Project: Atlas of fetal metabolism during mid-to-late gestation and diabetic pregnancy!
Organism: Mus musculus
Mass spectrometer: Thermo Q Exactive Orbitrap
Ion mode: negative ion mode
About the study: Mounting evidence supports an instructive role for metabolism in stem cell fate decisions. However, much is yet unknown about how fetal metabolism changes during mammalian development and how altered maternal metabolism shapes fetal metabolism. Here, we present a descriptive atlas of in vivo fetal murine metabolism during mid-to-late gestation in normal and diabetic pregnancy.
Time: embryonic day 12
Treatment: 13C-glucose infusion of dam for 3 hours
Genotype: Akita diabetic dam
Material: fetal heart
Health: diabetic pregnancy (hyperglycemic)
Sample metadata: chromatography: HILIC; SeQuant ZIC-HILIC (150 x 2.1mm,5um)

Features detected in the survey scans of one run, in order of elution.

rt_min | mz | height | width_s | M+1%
10.50 | 195.9258 | 1.8e5 | 13 | -
10.50 | 196.9300 | 1.8e5 | 13 | -
10.50 | 336.8578 | 1.8e5 | 17 | -
10.50 | 298.0264 | 1.8e5 | 20 | -
10.50 | 395.0865 | 9.8e4 | 20 | 12
10.50 | 406.0139 | 9.6e4 | 20 | -
10.50 | 236.9371 | 9.5e4 | 13 | -
10.50 | 218.9041 | 8.2e4 | 20 | -
10.50 | 182.9375 | 7.2e4 | 23 | -
10.50 | 97.9580 | 6.8e4 | 17 | -
10.50 | 176.9157 | 6.8e4 | 13 | -
10.50 | 232.8824 | 6.7e4 | 20 | -
10.50 | 330.8408 | 5.8e4 | 13 | -
10.50 | 314.8635 | 4.4e4 | 13 | -
10.50 | 434.8242 | 4.3e4 | 13 | -
10.50 | 456.8058 | 4.0e4 | 13 | -
10.50 | 247.0563 | 3.9e4 | 23 | -
10.50 | 79.9556 | 3.8e4 | 20 | -
10.50 | 320.0080 | 3.7e4 | 17 | -
10.50 | 306.9969 | 3.4e4 | 13 | -
10.50 | 137.9391 | 2.6e4 | 544 | -
10.50 | 218.9122 | 2.3e4 | 14 | -
10.50 | 246.0612 | 2.3e4 | 23 | -
10.50 | 525.9635 | 2.3e4 | 13 | -
10.50 | 439.9561 | 2.1e4 | 13 | -
10.50 | 352.8318 | 2.0e4 | 14 | -
10.50 | 198.9180 | 1.9e4 | 10 | -
10.50 | 411.1466 | 1.4e4 | 17 | -
10.50 | 300.0222 | 1.4e4 | 13 | -
10.50 | 100.0390 | 1.2e4 | 530 | -
10.50 | 203.0185 | 1.1e4 | 17 | -
10.50 | 184.9259 | 1.0e4 | 20 | -
10.56 | 308.0472 | 1.9e5 | 27 | 8
10.56 | 254.9904 | 1.3e5 | 17 | 14
10.56 | 238.8906 | 1.0e5 | 20 | -
10.56 | 136.9386 | 5.3e4 | 27 | -
10.56 | 352.9575 | 5.0e4 | 14 | -
10.56 | 427.9951 | 4.6e4 | 23 | -
10.56 | 96.9331 | 4.2e4 | 20 | -
10.56 | 96.9553 | 4.1e4 | 17 | -
10.56 | 180.9414 | 3.4e4 | 27 | -
10.56 | 232.8737 | 3.4e4 | 17 | -
10.56 | 134.9145 | 3.3e4 | 27 | -
10.56 | 216.8964 | 3.0e4 | 17 | -
10.56 | 254.8557 | 2.9e4 | 20 | -
10.56 | 358.8393 | 2.7e4 | 17 | -
10.56 | 238.8781 | 2.6e4 | 20 | -
10.56 | 288.9863 | 2.5e4 | 17 | -
10.56 | 341.9898 | 2.3e4 | 20 | -
10.56 | 120.9364 | 2.0e4 | 24 | -
10.56 | 196.8844 | 2.0e4 | 13 | -
10.56 | 222.0146 | 1.9e4 | 17 | -
10.56 | 96.9614 | 1.7e4 | 20 | -
10.56 | 261.0106 | 1.6e4 | 14 | -
10.56 | 96.9644 | 1.5e4 | 20 | -
10.56 | 222.0407 | 1.5e4 | 14 | -
10.56 | 169.0859 | 1.5e4 | 126 | -
10.56 | 156.9381 | 1.4e4 | 27 | -
10.56 | 298.0355 | 1.2e4 | 17 | -
10.56 | 157.0604 | 1.1e4 | 465 | -
10.56 | 163.0752 | 9.4e3 | 458 | -
10.56 | 96.9912 | 7.8e3 | 21 | -
10.62 | 158.9332 | 1.8e5 | 27 | -
10.62 | 174.9361 | 1.3e5 | 20 | -
10.62 | 155.0084 | 7.4e4 | 21 | -
10.62 | 152.9162 | 6.7e4 | 27 | -
10.62 | 224.0191 | 5.6e4 | 17 | -
10.62 | 260.8726 | 5.6e4 | 21 | -
10.62 | 330.0290 | 4.1e4 | 27 | -
10.62 | 136.9512 | 4.0e4 | 27 | -
10.62 | 158.0081 | 4.0e4 | 21 | -
10.62 | 166.9972 | 3.9e4 | 17 | -
10.62 | 86.0233 | 3.1e4 | 31 | -
10.62 | 270.9248 | 3.0e4 | 17 | -
10.62 | 286.0029 | 2.9e4 | 27 | -
10.62 | 174.9072 | 2.7e4 | 24 | -
10.62 | 336.8674 | 2.3e4 | 24 | -
10.62 | 254.8649 | 2.0e4 | 24 | -
10.62 | 230.9628 | 1.5e4 | 38 | -
10.62 | 276.9722 | 1.2e4 | 14 | -
10.62 | 197.0074 | 1.2e4 | 31 | -
10.62 | 100.0026 | 9.4e3 | 121 | -
10.67 | 224.9054 | 7.6e4 | 21 | -
10.67 | 216.9177 | 6.8e4 | 27 | -
10.67 | 203.0549 | 5.2e4 | 51 | -
10.67 | 192.9089 | 4.4e4 | 24 | -
10.67 | 176.9313 | 3.4e4 | 24 | -
10.67 | 307.9849 | 2.7e4 | 21 | -
10.67 | 242.9035 | 1.7e4 | 17 | -
10.67 | 240.8797 | 1.6e4 | 21 | -
10.73 | 130.0213 | 1.5e5 | 17 | -
10.73 | 111.0073 | 1.0e5 | 17 | -
10.73 | 136.0138 | 9.3e4 | 21 | -
10.73 | 94.9916 | 6.2e4 | 51 | -
10.73 | 176.0181 | 5.8e4 | 17 | -
10.73 | 131.0246 | 5.0e4 | 17 | -
10.73 | 237.0396 | 4.8e4 | 24 | -
10.73 | 238.8999 | 3.6e4 | 21 | -
10.73 | 112.0107 | 3.0e4 | 17 | -
10.73 | 182.9793 | 3.0e4 | 68 | -
